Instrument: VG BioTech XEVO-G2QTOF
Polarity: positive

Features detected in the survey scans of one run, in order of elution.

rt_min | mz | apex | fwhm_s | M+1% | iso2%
3.43 | 147.043 | 5.2e2 | 2 | - | -
3.44 | 158.003 | 7.4e2 | 11 | - | -
3.45 | 195.065 | 4.0e2 | 1 | - | -
3.45 | 177.055 | 9.8e2 | 3 | - | -
3.45 | 240.160 | 6.7e2 | 2 | - | -
3.46 | 388.204 | 4.1e2 | 1 | - | -
3.47 | 225.148 | 9.4e2 | 1 | - | -
3.47 | 451.157 | 6.4e2 | 1 | - | -
3.47 | 426.163 | 3.7e2 | 2 | - | -
3.47 | 123.080 | 4.4e2 | 3 | - | -
3.47 | 440.111 | 4.1e2 | 2 | - | -
3.47 | 163.112 | 9.9e2 | 3 | - | -
3.47 | 161.132 | 8.1e2 | 3 | 17 | -
3.47 | 179.142 | 6.1e2 | 1 | - | -
3.47 | 430.236 | 3.8e2 | 2 | - | -
3.47 | 225.151 | 1.0e3 | 1 | - | -
3.47 | 432.261 | 8.5e2 | 3 | - | -
3.47 | 135.116 | 6.7e2 | 3 | - | -
3.47 | 949.254 | 3.7e2 | 1 | - | -
3.48 | 451.150 | 5.4e2 | 1 | - | -
3.48 | 209.153 | 9.1e2 | 2 | - | -
3.48 | 113.059 | 4.3e2 | 3 | - | -
3.48 | 949.265 | 3.9e2 | 1 | - | -
3.48 | 388.196 | 3.8e2 | 2 | - | -
3.49 | 499.189 | 4.0e2 | 1 | - | -
3.50 | 130.007 | 4.6e2 | 1 | - | -
3.50 | 169.977 | 3.8e2 | 1 | - | -
3.50 | 111.019 | 4.1e2 | 2 | - | -
3.50 | 426.157 | 3.7e2 | 2 | - | -
3.51 | 225.145 | 5.3e2 | 1 | - | -
3.51 | 215.073 | 4.6e2 | 2 | - | -
3.52 | 137.096 | 8.2e2 | 3 | - | -
3.52 | 225.150 | 6.4e2 | 1 | - | -
3.52 | 110.020 | 5.1e2 | 2 | - | -
3.52 | 147.044 | 6.0e2 | 2 | - | -
3.53 | 157.999 | 5.0e2 | 1 | - | -
3.53 | 237.186 | 5.9e2 | 2 | - | -
3.54 | 919.256 | 4.2e2 | 4 | - | -
3.54 | 626.291 | 5.0e2 | 1 | - | -
3.55 | 191.142 | 4.3e2 | 2 | - | -
3.56 | 359.172 | 4.8e2 | 1 | - | -
3.57 | 177.058 | 3.8e2 | 1 | - | -
3.58 | 207.140 | 4.4e2 | 1 | - | -
3.58 | 163.039 | 7.4e2 | 3 | - | -
3.58 | 295.102 | 6.8e2 | 2 | - | -
3.58 | 293.102 | 3.8e2 | 1 | - | -
3.58 | 169.976 | 3.8e2 | 1 | - | -
3.59 | 111.019 | 4.8e2 | 4 | - | -
3.59 | 153.055 | 7.8e2 | 2 | 16 | -
3.59 | 485.101 | 1.1e3 | 1 | - | -
3.59 | 177.054 | 7.2e2 | 1 | - | -
3.59 | 189.127 | 4.1e2 | 4 | - | -
3.60 | 919.242 | 3.8e2 | 1 | - | -
3.60 | 485.112 | 8.8e2 | 1 | 25 | -
3.61 | 295.098 | 5.2e2 | 1 | - | -
3.61 | 171.996 | 3.7e2 | 1 | - | -
3.61 | 409.127 | 3.7e2 | 0 | - | -
3.61 | 163.037 | 4.5e2 | 2 | - | -
3.61 | 627.154 | 3.7e2 | 1 | - | -
3.63 | 517.135 | 4.4e2 | 3 | - | -
3.63 | 224.165 | 8.1e2 | 4 | - | -
3.63 | 627.161 | 4.0e2 | 1 | - | -
3.63 | 177.110 | 3.8e2 | 3 | - | -
3.64 | 356.188 | 3.8e2 | 1 | - | -
3.64 | 141.091 | 7.9e2 | 3 | - | -
3.64 | 384.224 | 6.2e2 | 2 | - | -
3.67 | 159.043 | 1.0e3 | 2 | - | -
3.67 | 343.082 | 1.0e3 | 3 | - | -
3.67 | 535.143 | 3.9e2 | 3 | - | -
3.67 | 443.298 | 6.8e2 | 3 | - | -
3.67 | 163.038 | 5.6e2 | 5 | - | -
3.67 | 734.333 | 4.3e2 | 2 | - | -
3.68 | 186.956 | 3.7e2 | 2 | - | -
3.69 | 455.141 | 6.1e2 | 1 | - | -
3.69 | 501.186 | 5.2e2 | 3 | - | -
3.70 | 207.137 | 4.9e2 | 3 | - | -
3.70 | 111.020 | 6.5e2 | 3 | - | -
3.70 | 462.230 | 3.7e2 | 2 | - | -
3.71 | 130.966 | 6.3e2 | 1 | - | -
3.71 | 435.201 | 4.8e2 | 1 | - | -
3.71 | 169.975 | 3.7e2 | 2 | - | -
3.71 | 158.003 | 6.9e2 | 8 | - | -
3.72 | 934.262 | 5.3e2 | 1 | - | -
3.72 | 110.020 | 4.1e2 | 1 | - | -
3.72 | 389.216 | 4.5e2 | 2 | - | -
3.73 | 343.082 | 6.6e2 | 1 | - | -
3.73 | 191.143 | 9.9e2 | 3 | 18 | -
3.75 | 169.977 | 3.9e2 | 1 | - | -
3.75 | 625.381 | 3.7e2 | 2 | - | -
3.76 | 449.103 | 5.5e2 | 0 | - | -
3.76 | 449.119 | 4.1e2 | 1 | - | -
3.76 | 233.139 | 4.8e2 | 1 | - | -
3.76 | 620.241 | 3.7e2 | 1 | - | -
3.77 | 207.133 | 4.5e2 | 1 | - | -
3.77 | 365.134 | 6.4e2 | 2 | - | -
3.77 | 842.281 | 4.3e2 | 1 | - | -
3.77 | 935.283 | 5.3e2 | 1 | - | -
3.77 | 207.141 | 5.2e2 | 2 | - | -
3.77 | 427.145 | 7.7e2 | 2 | - | -
3.77 | 689.282 | 5.0e2 | 3 | - | -
3.77 | 241.071 | 7.9e2 | 3 | - | -
3.77 | 133.049 | 7.3e2 | 3 | - | -
3.77 | 620.246 | 7.2e2 | 2 | - | -
3.77 | 296.105 | 4.9e2 | 1 | - | -
3.77 | 215.129 | 3.8e2 | 3 | - | -
3.77 | 115.038 | 6.5e2 | 3 | - | -
3.77 | 423.152 | 4.1e2 | 3 | 36 | -
3.78 | 97.029 | 9.5e2 | 1 | 11 | -
3.78 | 414.217 | 4.1e2 | 2 | - | -
3.78 | 449.108 | 9.0e2 | 3 | - | -
3.78 | 233.140 | 8.2e2 | 2 | - | -
3.78 | 207.138 | 6.9e2 | 2 | 21 | -
3.78 | 620.745 | 3.8e2 | 2 | - | -
3.78 | 619.246 | 8.7e2 | 2 | 73 | -
3.78 | 621.243 | 5.1e2 | 2 | - | -
3.78 | 503.087 | 4.6e2 | 2 | - | -
3.78 | 417.174 | 7.8e2 | 3 | - | -
3.78 | 842.289 | 7.7e2 | 2 | - | -
3.78 | 223.059 | 6.7e2 | 1 | - | -
3.78 | 137.095 | 6.0e2 | 2 | - | -
3.78 | 806.406 | 5.6e2 | 2 | 37 | -
3.78 | 789.378 | 5.4e2 | 2 | - | -
3.78 | 197.116 | 4.8e2 | 2 | - | -
3.78 | 419.153 | 4.4e2 | 1 | - | -
3.78 | 501.091 | 4.1e2 | 3 | - | -
3.78 | 127.039 | 1.1e3 | 3 | - | -
3.78 | 365.136 | 7.0e2 | 1 | - | -
3.78 | 253.143 | 4.5e2 | 2 | - | -
3.78 | 589.206 | 4.1e2 | 2 | - | -
3.78 | 247.083 | 3.7e2 | 1 | - | -
3.79 | 225.167 | 6.8e2 | 1 | - | -
3.79 | 85.028 | 5.7e2 | 3 | - | -
3.79 | 827.334 | 5.2e2 | 1 | 47 | -
3.79 | 828.330 | 4.3e2 | 1 | - | -
3.79 | 589.196 | 4.1e2 | 1 | - | -
3.79 | 163.059 | 1.1e3 | 3 | - | -
3.79 | 217.071 | 6.2e2 | 2 | - | -
3.79 | 174.075 | 5.6e2 | 2 | - | -
3.79 | 450.116 | 5.0e2 | 2 | - | -
3.79 | 296.111 | 3.9e2 | 1 | - | -
3.79 | 395.192 | 9.8e2 | 2 | - | -
3.79 | 527.243 | 4.5e2 | 1 | - | -
3.80 | 414.168 | 5.8e2 | 1 | - | -
3.80 | 419.148 | 5.1e2 | 3 | - | -
3.80 | 137.097 | 4.3e2 | 1 | - | -
3.80 | 934.297 | 4.2e2 | 1 | - | -
3.80 | 441.248 | 5.1e2 | 1 | - | -
3.80 | 619.233 | 4.8e2 | 1 | - | -
3.80 | 147.045 | 3.7e2 | 1 | - | -
3.80 | 296.108 | 3.9e2 | 1 | - | -
3.81 | 217.074 | 6.8e2 | 1 | - | -
3.81 | 225.169 | 6.2e2 | 2 | - | -
3.81 | 934.264 | 1.0e3 | 3 | - | -
3.81 | 197.118 | 7.7e2 | 3 | - | -
3.81 | 963.274 | 6.9e2 | 0 | - | -
3.81 | 377.140 | 4.7e2 | 1 | - | -
3.81 | 197.116 | 9.6e2 | 1 | - | -
3.81 | 177.057 | 4.2e2 | 1 | - | -
3.81 | 130.007 | 3.7e2 | 3 | - | -
3.82 | 481.181 | 3.8e2 | 1 | - | -
3.82 | 130.966 | 3.8e2 | 2 | - | -
3.82 | 377.134 | 5.2e2 | 2 | - | -
3.83 | 963.279 | 9.7e2 | 2 | - | -
3.83 | 359.170 | 5.2e2 | 1 | - | -
3.84 | 934.282 | 9.7e2 | 2 | - | -
3.84 | 964.282 | 4.9e2 | 3 | - | -
3.84 | 169.979 | 4.3e2 | 3 | - | -
3.84 | 111.020 | 5.3e2 | 3 | - | -
3.84 | 964.297 | 4.7e2 | 1 | - | -
3.85 | 567.175 | 6.4e2 | 1 | - | -
3.85 | 933.298 | 5.3e2 | 1 | - | -
3.85 | 128.950 | 3.7e2 | 2 | - | -
3.85 | 963.291 | 7.2e2 | 1 | - | -
3.86 | 567.187 | 7.2e2 | 2 | - | -
3.86 | 158.003 | 6.6e2 | 6 | - | -
3.87 | 365.135 | 8.9e2 | 3 | 31 | -
3.87 | 963.278 | 5.9e2 | 1 | 39 | -
3.87 | 251.129 | 3.8e2 | 3 | - | -
3.87 | 207.136 | 7.1e2 | 1 | 25 | -
3.87 | 110.020 | 5.0e2 | 4 | - | -
3.87 | 163.112 | 3.7e2 | 2 | - | -
3.87 | 365.141 | 6.4e2 | 2 | - | -
3.87 | 233.118 | 5.9e2 | 2 | - | -
3.88 | 207.139 | 9.4e2 | 3 | 19 | -
3.88 | 325.143 | 5.5e2 | 2 | - | -
3.88 | 130.967 | 3.8e2 | 2 | - | -
3.88 | 624.285 | 3.7e2 | 2 | - | -
3.88 | 175.075 | 8.0e2 | 2 | 20 | -
3.88 | 343.154 | 4.3e2 | 1 | - | -
3.88 | 163.077 | 3.7e2 | 2 | - | -
3.89 | 440.250 | 3.7e2 | 1 | - | -
3.89 | 225.149 | 8.7e2 | 3 | - | -
3.89 | 1274.214 | 3.7e2 | 1 | - | -
3.89 | 123.080 | 8.4e2 | 2 | - | -
3.90 | 440.261 | 4.6e2 | 1 | - | -
3.90 | 1274.231 | 3.7e2 | 1 | - | -
3.90 | 1221.302 | 5.7e2 | 1 | - | -
3.90 | 665.082 | 3.7e2 | 1 | - | -
3.90 | 412.217 | 1.1e3 | 3 | 26 | -
3.90 | 309.118 | 6.1e2 | 1 | - | -
3.91 | 649.122 | 7.9e2 | 2 | 41 | -
3.91 | 1221.318 | 9.5e2 | 3 | 79 | -
3.91 | 129.056 | 4.8e2 | 1 | - | -
3.91 | 302.038 | 4.1e2 | 1 | - | -
3.91 | 450.106 | 8.9e2 | 1 | 27 | -
3.91 | 665.087 | 4.0e2 | 1 | - | -
3.91 | 441.255 | 3.7e2 | 2 | - | -
3.91 | 295.103 | 3.7e2 | 2 | - | -
3.92 | 450.125 | 7.2e2 | 1 | - | -
3.92 | 1221.343 | 6.1e2 | 1 | 83 | 37
3.92 | 433.150 | 8.8e2 | 3 | - | -
3.92 | 225.143 | 3.9e2 | 1 | - | -
3.92 | 309.120 | 4.7e2 | 1 | - | -
3.93 | 450.113 | 1.1e3 | 1 | - | -
3.93 | 227.166 | 3.8e2 | 1 | - | -
3.94 | 608.292 | 4.3e2 | 2 | 44 | -
3.94 | 163.135 | 4.2e2 | 0 | - | -
3.94 | 649.113 | 5.8e2 | 1 | - | -
3.94 | 370.246 | 3.9e2 | 0 | - | -
3.95 | 1221.334 | 4.4e2 | 1 | 70 | -
3.95 | 227.164 | 5.2e2 | 1 | - | -
3.95 | 363.144 | 4.5e2 | 1 | - | -
3.95 | 608.282 | 3.8e2 | 2 | 33 | -
3.96 | 649.126 | 5.5e2 | 2 | - | -
3.96 | 467.107 | 4.7e2 | 1 | - | -
3.97 | 370.244 | 4.1e2 | 1 | - | -
3.97 | 130.967 | 4.3e2 | 2 | - | -
3.98 | 503.180 | 4.1e2 | 1 | - | -
3.99 | 405.130 | 4.1e2 | 2 | - | -
3.99 | 130.009 | 4.0e2 | 2 | - | -
3.99 | 177.056 | 3.7e2 | 4 | - | -
3.99 | 341.138 | 4.7e2 | 2 | - | -
4.00 | 311.129 | 8.2e2 | 2 | - | -
4.00 | 387.206 | 4.2e2 | 2 | - | -
4.00 | 169.086 | 6.3e2 | 3 | - | -
4.00 | 323.128 | 5.1e2 | 2 | - | -
4.00 | 323.123 | 4.7e2 | 1 | - | -
4.01 | 206.080 | 4.9e2 | 1 | - | -
4.01 | 206.084 | 3.8e2 | 2 | - | -
4.01 | 569.245 | 3.8e2 | 2 | - | -
4.02 | 111.020 | 5.5e2 | 5 | - | -
4.02 | 186.956 | 3.8e2 | 1 | - | -
4.03 | 219.103 | 5.3e2 | 1 | - | -
4.03 | 110.020 | 4.1e2 | 7 | - | -
4.03 | 503.197 | 4.5e2 | 1 | - | -
4.04 | 130.966 | 4.4e2 | 3 | - | -
4.05 | 207.140 | 4.4e2 | 1 | - | -
4.05 | 611.183 | 6.2e2 | 1 | - | -
4.05 | 112.018 | 4.8e2 | 1 | - | -
4.05 | 177.055 | 3.7e2 | 1 | - | -
4.05 | 226.178 | 6.3e2 | 1 | - | -
4.06 | 182.191 | 1.1e3 | 3 | - | -
4.06 | 465.110 | 1.0e3 | 1 | - | -
4.06 | 226.182 | 6.2e2 | 3 | - | -
4.06 | 612.160 | 4.6e2 | 1 | - | -
4.06 | 169.978 | 3.7e2 | 6 | - | -
4.07 | 209.156 | 5.4e2 | 1 | - | -
4.07 | 130.967 | 4.2e2 | 2 | - | -
4.08 | 411.319 | 3.9e2 | 1 | - | -
4.08 | 227.163 | 5.2e2 | 2 | - | -
4.08 | 311.235 | 4.3e2 | 1 | - | -
4.08 | 591.390 | 7.9e2 | 3 | - | -
4.08 | 573.380 | 6.2e2 | 1 | - | -
4.08 | 393.320 | 3.8e2 | 1 | - | -
4.08 | 377.323 | 6.2e2 | 1 | - | -
4.08 | 329.245 | 4.3e2 | 1 | - | -
4.08 | 411.326 | 6.2e2 | 2 | - | -
4.08 | 395.339 | 3.9e2 | 1 | - | -
4.09 | 175.147 | 3.8e2 | 1 | - | -
4.09 | 413.344 | 5.6e2 | 2 | 41 | -
4.09 | 555.371 | 4.6e2 | 2 | - | -
4.09 | 209.154 | 9.9e2 | 3 | - | -
4.09 | 433.115 | 9.8e2 | 3 | - | -
4.09 | 591.396 | 6.6e2 | 2 | - | -
4.09 | 377.318 | 5.3e2 | 1 | - | -
4.09 | 329.253 | 3.7e2 | 1 | - | -
4.09 | 289.063 | 8.4e2 | 2 | - | -
4.09 | 633.132 | 4.9e2 | 2 | 42 | -
4.09 | 395.330 | 6.3e2 | 2 | 25 | -
4.10 | 753.449 | 5.1e2 | 1 | 46 | -
4.10 | 465.108 | 7.5e2 | 1 | - | -
4.10 | 451.125 | 7.3e2 | 1 | - | -
4.10 | 598.170 | 3.9e2 | 2 | - | -
4.10 | 191.143 | 4.3e2 | 2 | - | -
4.11 | 633.125 | 6.4e2 | 1 | - | -
4.11 | 413.336 | 4.7e2 | 1 | - | -
4.11 | 555.365 | 3.8e2 | 1 | - | -
4.11 | 434.273 | 4.2e2 | 3 | - | -
4.12 | 182.190 | 4.4e2 | 1 | - | -
4.13 | 130.008 | 3.8e2 | 4 | - | -
4.13 | 608.293 | 5.8e2 | 1 | - | -
4.13 | 611.156 | 4.6e2 | 3 | 50 | -
4.13 | 433.109 | 4.2e2 | 1 | - | -
4.13 | 233.117 | 5.1e2 | 1 | - | -
4.15 | 177.054 | 3.9e2 | 3 | - | -
4.16 | 606.274 | 5.6e2 | 3 | 25 | -
4.16 | 130.967 | 4.3e2 | 3 | - | -
4.16 | 606.286 | 4.7e2 | 3 | - | -
4.19 | 633.135 | 7.4e2 | 2 | - | -
4.19 | 633.115 | 7.9e2 | 2 | - | -
4.19 | 129.055 | 7.0e2 | 2 | - | -
4.19 | 1242.237 | 3.9e2 | 2 | - | -
4.20 | 1189.335 | 1.1e3 | 1 | 55 | 19
4.20 | 1243.250 | 5.0e2 | 2 | 50 | 39
4.20 | 649.087 | 4.1e2 | 4 | 43 | 64
4.20 | 309.122 | 5.7e2 | 1 | - | -
4.20 | 633.123 | 8.7e2 | 2 | - | -
4.20 | 459.297 | 5.0e2 | 2 | - | -
4.20 | 1190.347 | 3.9e2 | 1 | 50 | -
4.20 | 625.182 | 3.8e2 | 1 | 24 | -
4.21 | 158.962 | 6.2e2 | 1 | - | -
4.21 | 209.154 | 5.0e2 | 2 | - | -
4.22 | 598.183 | 9.5e2 | 1 | - | -
4.23 | 633.128 | 5.1e2 | 1 | - | -
4.23 | 609.298 | 4.0e2 | 1 | - | -
4.23 | 414.232 | 5.9e2 | 1 | - | -
4.23 | 330.172 | 3.8e2 | 2 | - | -
4.23 | 479.126 | 4.6e2 | 1 | - | -
4.24 | 626.180 | 4.0e2 | 3 | - | -
4.24 | 317.065 | 8.9e2 | 3 | - | -
4.24 | 435.162 | 6.1e2 | 2 | - | -
4.24 | 177.054 | 7.4e2 | 3 | - | -
4.24 | 343.118 | 4.7e2 | 2 | - | -
4.25 | 608.294 | 8.2e2 | 2 | - | -
4.25 | 433.110 | 4.3e2 | 1 | - | -
4.25 | 625.174 | 1.0e3 | 2 | - | -
4.25 | 441.295 | 4.8e2 | 1 | - | -
4.26 | 505.269 | 3.7e2 | 1 | - | -
4.26 | 405.128 | 3.7e2 | 2 | - | -
4.26 | 441.301 | 7.2e2 | 2 | - | -
4.26 | 611.161 | 4.6e2 | 2 | - | -
4.26 | 373.225 | 5.2e2 | 2 | - | -
4.27 | 288.060 | 6.0e2 | 3 | - | -
4.27 | 603.356 | 5.8e2 | 1 | - | -
4.27 | 621.361 | 3.9e2 | 2 | - | -
4.27 | 949.256 | 7.7e2 | 1 | - | -
4.27 | 423.290 | 4.3e2 | 2 | - | -
4.27 | 373.132 | 3.8e2 | 1 | - | -
4.27 | 592.306 | 8.0e2 | 1 | - | -
4.27 | 355.122 | 6.8e2 | 1 | 22 | -
4.27 | 236.140 | 4.7e2 | 0 | - | -
4.28 | 197.117 | 7.7e2 | 2 | - | -
4.28 | 609.294 | 4.6e2 | 3 | - | -
4.28 | 597.183 | 3.9e2 | 1 | - | -
4.28 | 355.117 | 5.4e2 | 2 | - | -
4.29 | 505.265 | 5.7e2 | 2 | - | -
4.29 | 950.271 | 6.2e2 | 1 | - | -
4.29 | 373.220 | 4.1e2 | 1 | - | -
4.29 | 593.299 | 6.4e2 | 1 | - | -
4.29 | 583.225 | 8.4e2 | 4 | - | -
4.29 | 185.082 | 7.3e2 | 1 | - | -
4.29 | 139.075 | 6.6e2 | 2 | - | -
4.29 | 695.292 | 4.1e2 | 2 | - | -
4.30 | 583.218 | 9.8e2 | 2 | - | -
4.30 | 355.112 | 4.1e2 | 1 | - | -
4.31 | 610.304 | 8.2e2 | 3 | - | -
4.31 | 606.271 | 3.7e2 | 1 | - | -
4.33 | 583.218 | 4.0e2 | 2 | - | -
4.33 | 158.003 | 7.2e2 | 5 | - | -
4.34 | 371.199 | 3.9e2 | 1 | - | -
4.34 | 405.132 | 3.7e2 | 1 | - | -
4.34 | 110.020 | 4.1e2 | 1 | - | -
4.34 | 596.166 | 3.9e2 | 1 | - | -
4.35 | 595.151 | 7.3e2 | 1 | - | -
4.35 | 404.191 | 5.9e2 | 2 | - | -
4.35 | 169.977 | 3.7e2 | 1 | - | -
4.35 | 254.159 | 4.4e2 | 1 | - | -
4.36 | 592.297 | 8.2e2 | 1 | 36 | 17
4.36 | 595.167 | 9.0e2 | 3 | - | -
4.36 | 130.964 | 4.4e2 | 1 | - | -
4.36 | 469.244 | 4.5e2 | 1 | - | -
4.36 | 449.108 | 9.8e2 | 3 | - | -
4.36 | 371.206 | 9.7e2 | 3 | - | -
4.36 | 177.054 | 7.6e2 | 3 | - | -
4.37 | 469.257 | 9.3e2 | 1 | 33 | 25
4.37 | 592.288 | 6.0e2 | 2 | - | -
4.37 | 610.304 | 5.5e2 | 1 | - | -
4.37 | 487.269 | 5.2e2 | 2 | - | -
4.37 | 567.221 | 4.4e2 | 1 | - | -
4.37 | 137.095 | 9.4e2 | 2 | - | -
4.37 | 192.147 | 6.2e2 | 2 | - | -
4.37 | 441.300 | 5.6e2 | 2 | - | -
4.37 | 416.263 | 5.0e2 | 1 | - | -
4.37 | 210.158 | 4.0e2 | 2 | - | -
4.38 | 626.307 | 8.0e2 | 1 | - | -
4.38 | 933.264 | 5.1e2 | 3 | - | -
4.38 | 586.251 | 5.3e2 | 0 | - | -
4.38 | 405.129 | 6.1e2 | 2 | - | -
4.38 | 567.229 | 5.4e2 | 2 | - | -
4.38 | 409.160 | 4.8e2 | 3 | - | -
4.38 | 187.096 | 4.3e2 | 3 | - | -
4.39 | 487.272 | 5.8e2 | 1 | - | -
4.39 | 449.116 | 5.2e2 | 2 | - | -
4.40 | 585.244 | 8.6e2 | 1 | - | -
4.40 | 469.259 | 5.1e2 | 1 | 30 | -
4.40 | 405.126 | 5.3e2 | 1 | - | -
4.40 | 627.305 | 4.6e2 | 2 | - | -
4.40 | 585.223 | 3.8e2 | 1 | - | -
4.41 | 239.179 | 4.2e2 | 3 | - | -
4.41 | 141.090 | 5.0e2 | 4 | - | -
